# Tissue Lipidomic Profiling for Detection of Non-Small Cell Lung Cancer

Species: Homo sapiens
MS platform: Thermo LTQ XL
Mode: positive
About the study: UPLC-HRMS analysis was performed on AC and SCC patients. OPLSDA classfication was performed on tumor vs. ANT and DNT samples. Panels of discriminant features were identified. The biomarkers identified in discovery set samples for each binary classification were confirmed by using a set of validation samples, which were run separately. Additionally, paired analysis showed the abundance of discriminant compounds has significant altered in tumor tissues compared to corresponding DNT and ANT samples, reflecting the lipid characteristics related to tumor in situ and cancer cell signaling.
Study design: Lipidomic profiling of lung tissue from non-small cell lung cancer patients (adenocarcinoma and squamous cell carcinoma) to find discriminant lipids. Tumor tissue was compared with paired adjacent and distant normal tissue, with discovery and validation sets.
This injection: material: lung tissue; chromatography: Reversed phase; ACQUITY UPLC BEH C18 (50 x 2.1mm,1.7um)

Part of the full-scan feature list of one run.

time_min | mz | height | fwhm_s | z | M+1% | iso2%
15.25 | 217.686 | 5.0e5 | 9 | - | - | -
15.27 | 875.708 | 6.2e6 | 18 | 1 | 56 | -
15.27 | 888.764 | 1.6e6 | 9 | - | - | -
15.27 | 634.540 | 1.4e6 | 33 | - | - | -
15.27 | 988.824 | 1.4e6 | 14 | - | - | -
15.27 | 1070.346 | 1.1e6 | 9 | - | - | -
15.27 | 854.730 | 1.1e6 | 11 | - | - | -
15.27 | 967.714 | 1.0e6 | 13 | 1 | 73 | -
15.27 | 754.691 | 9.4e5 | 26 | 1 | 66 | -
15.27 | 952.833 | 7.1e5 | 8 | - | - | -
15.27 | 108.087 | 6.6e5 | 7 | - | - | -
15.27 | 926.808 | 6.1e5 | 9 | - | - | -
15.27 | 100.190 | 5.3e5 | 13 | - | - | -
15.29 | 102.306 | 4.3e6 | 11 | - | - | -
15.29 | 925.725 | 3.4e6 | 13 | 1 | 63 | -
15.29 | 962.813 | 3.1e6 | 12 | - | - | -
15.29 | 102.418 | 2.9e6 | 8 | - | - | -
15.29 | 961.797 | 2.8e6 | 11 | - | - | -
15.29 | 908.769 | 2.3e6 | 18 | 1 | 76 | -
15.29 | 105.197 | 2.3e6 | 8 | - | - | -
15.29 | 941.698 | 2.0e6 | 13 | 1 | 61 | -
15.29 | 105.308 | 1.6e6 | 7 | - | - | -
15.29 | 951.741 | 1.6e6 | 13 | 1 | 77 | -
15.29 | 102.304 | 1.0e6 | 12 | - | - | -
15.29 | 102.530 | 9.0e5 | 11 | - | - | -
15.29 | 158.154 | 7.9e5 | 23 | - | - | -
15.29 | 1048.832 | 6.0e5 | 7 | - | - | -
15.29 | 683.600 | 6.0e5 | 16 | - | - | -
15.29 | 805.782 | 5.8e5 | 6 | - | - | -
15.29 | 108.199 | 4.8e5 | 6 | - | - | -
15.31 | 1092.931 | 4.9e6 | 11 | 1 | 89 | -
15.31 | 520.509 | 3.2e6 | 13 | 1 | 36 | -
15.31 | 934.784 | 2.0e6 | 18 | - | - | -
15.31 | 987.812 | 1.3e6 | 19 | - | - | -
15.31 | 778.763 | 8.3e5 | 13 | - | - | -
15.33 | 714.617 | 5.3e6 | 7 | 1 | 55 | -
15.33 | 780.706 | 2.4e6 | 15 | - | - | -
15.33 | 1050.835 | 1.6e6 | 11 | 1 | 66 | -
15.33 | 1060.849 | 1.2e6 | 13 | 1 | 70 | -
15.33 | 1012.829 | 7.1e5 | 6 | - | - | -
15.33 | 994.893 | 5.6e5 | 12 | - | - | -
15.33 | 709.726 | 4.8e5 | 7 | - | - | -
15.35 | 627.534 | 5.9e6 | 13 | 1 | 38 | -
15.35 | 832.739 | 3.5e6 | 13 | - | - | -
15.35 | 1024.823 | 2.8e6 | 13 | 1 | 73 | -
15.35 | 102.530 | 1.9e6 | 5 | - | - | -
15.35 | 700.626 | 1.7e6 | 19 | - | - | -
15.35 | 102.641 | 1.3e6 | 15 | - | - | -
15.35 | 959.855 | 9.0e5 | 21 | - | - | -
15.35 | 548.540 | 5.3e5 | 10 | - | - | -
15.35 | 684.202 | 4.7e5 | 18 | - | - | -
15.35 | 361.153 | 4.6e5 | 21 | - | - | -
15.37 | 806.722 | 3.0e6 | 13 | 1 | 56 | -
15.37 | 1053.851 | 7.5e5 | 8 | - | - | -
15.37 | 163.060 | 5.1e5 | 28 | - | - | -
15.37 | 297.242 | 4.9e5 | 11 | - | - | -
15.39 | 998.811 | 4.2e6 | 23 | 1 | 70 | -
15.39 | 681.653 | 1.1e6 | 10 | 1 | 44 | -
15.39 | 752.748 | 9.4e5 | 7 | 1 | 75 | -
15.39 | 708.723 | 8.5e5 | 11 | - | - | -
15.39 | 284.331 | 7.1e5 | 56 | - | - | -
15.39 | 651.534 | 6.2e5 | 15 | - | - | -
15.39 | 722.529 | 5.8e5 | 9 | - | - | -
15.39 | 284.295 | 5.0e5 | 23 | - | - | -
15.41 | 927.740 | 7.4e6 | 7 | 1 | 75 | -
15.41 | 102.530 | 5.2e6 | 15 | - | - | -
15.41 | 964.830 | 4.6e6 | 7 | - | - | -
15.41 | 1026.832 | 4.5e6 | 6 | 1 | 65 | -
15.41 | 963.814 | 3.8e6 | 11 | - | - | -
15.41 | 102.642 | 3.5e6 | 14 | - | - | -
15.41 | 943.714 | 3.5e6 | 7 | 1 | 66 | -
15.41 | 936.798 | 2.5e6 | 22 | - | - | -
15.41 | 833.741 | 2.1e6 | 14 | - | - | -
15.41 | 990.845 | 1.5e6 | 8 | 1 | 54 | -
15.41 | 781.710 | 1.4e6 | 16 | - | - | -
15.41 | 102.753 | 1.2e6 | 7 | - | - | -
15.41 | 989.828 | 1.1e6 | 13 | - | - | -
15.41 | 469.436 | 6.6e5 | 7 | - | - | -
15.41 | 312.362 | 5.6e5 | 22 | - | - | -
15.43 | 102.092 | 6.3e6 | 74 | - | - | -
15.43 | 701.630 | 1.1e6 | 14 | - | - | -
15.43 | 969.727 | 1.0e6 | 11 | 1 | 70 | -
15.43 | 105.532 | 7.3e5 | 9 | - | - | -
15.43 | 444.424 | 6.5e5 | 20 | - | - | -
15.43 | 304.300 | 5.6e5 | 42 | - | - | -
15.43 | 764.573 | 5.0e5 | 5 | - | - | -
15.43 | 118.123 | 4.9e5 | 8 | - | - | -
15.43 | 149.132 | 4.8e5 | 11 | - | - | -
15.45 | 768.707 | 5.3e6 | 7 | 1 | 54 | -
15.45 | 1075.916 | 3.5e6 | 13 | - | - | -
15.45 | 825.694 | 2.9e6 | 7 | 1 | 62 | -
15.45 | 1049.898 | 2.7e6 | 10 | 1 | 65 | 35
15.45 | 841.667 | 1.1e6 | 8 | - | - | -
15.45 | 682.487 | 6.2e5 | 29 | - | - | -
15.47 | 867.682 | 3.3e6 | 14 | 1 | 72 | -
15.47 | 547.472 | 1.5e6 | 9 | - | - | -
15.47 | 804.778 | 1.4e6 | 7 | - | - | -
15.47 | 960.799 | 8.9e5 | 16 | - | - | -
15.47 | 1144.365 | 8.6e5 | 6 | - | - | -
15.47 | 1008.872 | 8.0e5 | 10 | - | - | -
